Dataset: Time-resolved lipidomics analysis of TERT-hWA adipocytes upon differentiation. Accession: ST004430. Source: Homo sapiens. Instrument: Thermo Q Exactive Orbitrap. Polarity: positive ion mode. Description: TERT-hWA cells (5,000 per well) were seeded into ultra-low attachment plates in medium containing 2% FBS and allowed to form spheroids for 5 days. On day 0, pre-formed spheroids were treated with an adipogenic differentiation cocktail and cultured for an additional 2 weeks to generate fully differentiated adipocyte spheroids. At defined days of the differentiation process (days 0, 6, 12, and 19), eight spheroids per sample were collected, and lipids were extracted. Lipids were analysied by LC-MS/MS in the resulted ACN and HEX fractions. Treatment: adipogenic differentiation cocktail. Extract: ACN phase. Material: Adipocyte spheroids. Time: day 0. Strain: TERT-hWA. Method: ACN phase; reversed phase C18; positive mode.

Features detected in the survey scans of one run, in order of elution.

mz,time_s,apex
252.051,1650,6.5e4
450.358,1653,1.6e5
257.190,1653,1.4e5
628.194,1653,6.2e4
304.212,1653,6.1e4
524.834,1653,5.7e4
430.126,1653,5.2e4
380.280,1656,1.4e5
433.332,1656,1.2e5
283.190,1656,8.3e4
280.176,1656,6.3e4
391.311,1656,6.0e4
286.274,1656,5.7e4
470.246,1658,1.0e5
257.100,1658,8.1e4
257.211,1658,6.7e4
456.230,1658,6.5e4
405.264,1658,5.5e4
465.298,1658,4.6e4
257.175,1661,7.0e4
362.217,1664,1.3e5
407.279,1664,7.7e4
267.232,1664,7.3e4
493.445,1664,6.2e4
531.478,1666,8.0e4
278.269,1666,7.7e4
322.869,1666,6.6e4
281.100,1666,4.9e4
344.035,1669,5.1e4
304.176,1672,1.2e5
310.223,1672,7.7e4
332.840,1672,6.2e4
378.321,1672,5.9e4
281.248,1674,1.5e5
336.202,1674,1.3e5
479.393,1674,1.2e5
277.142,1674,1.1e5
469.394,1674,1.0e5
702.537,1674,6.7e4
305.172,1674,6.7e4
362.227,1674,6.2e4
371.101,1674,5.9e4
281.211,1674,5.1e4
327.382,1677,5.6e4
670.838,1677,4.6e4
290.160,1680,1.1e5
400.828,1680,7.8e4
359.859,1680,7.2e4
332.897,1680,6.8e4
336.238,1680,6.1e4
290.277,1680,5.2e4
385.221,1680,4.8e4
386.233,1682,6.2e4
387.136,1682,6.1e4
256.162,1682,5.9e4
276.262,1682,5.1e4
386.152,1685,1.4e5
301.988,1685,7.2e4
283.175,1685,6.3e4
292.176,1685,5.3e4
420.969,1685,5.2e4
288.181,1688,1.3e5
357.919,1688,6.7e4
279.194,1688,6.4e4
284.222,1688,5.7e4
311.184,1690,9.4e4
402.358,1690,6.3e4
638.657,1690,5.7e4
293.196,1693,9.3e4
315.150,1693,8.3e4
321.206,1693,7.9e4
379.253,1693,7.8e4
274.165,1696,1.5e5
260.194,1696,1.0e5
279.180,1696,6.8e4
460.306,1698,5.5e4
520.437,1698,4.9e4
430.126,1698,4.8e4
386.919,1701,7.2e4
380.228,1701,7.1e4
268.199,1701,6.5e4
290.953,1701,5.9e4
389.112,1701,5.8e4
260.150,1704,1.1e5
252.051,1704,6.4e4
555.178,1704,5.7e4
334.837,1704,5.6e4
297.205,1704,5.1e4
262.165,1706,1.2e5
422.290,1706,1.1e5
456.847,1706,7.5e4
364.175,1706,5.1e4
751.562,1706,5.0e4
577.539,1706,5.0e4
359.206,1706,4.9e4
256.155,1706,4.7e4
276.181,1709,7.7e4
378.213,1712,1.5e5
427.847,1712,8.1e4
498.401,1712,6.6e4
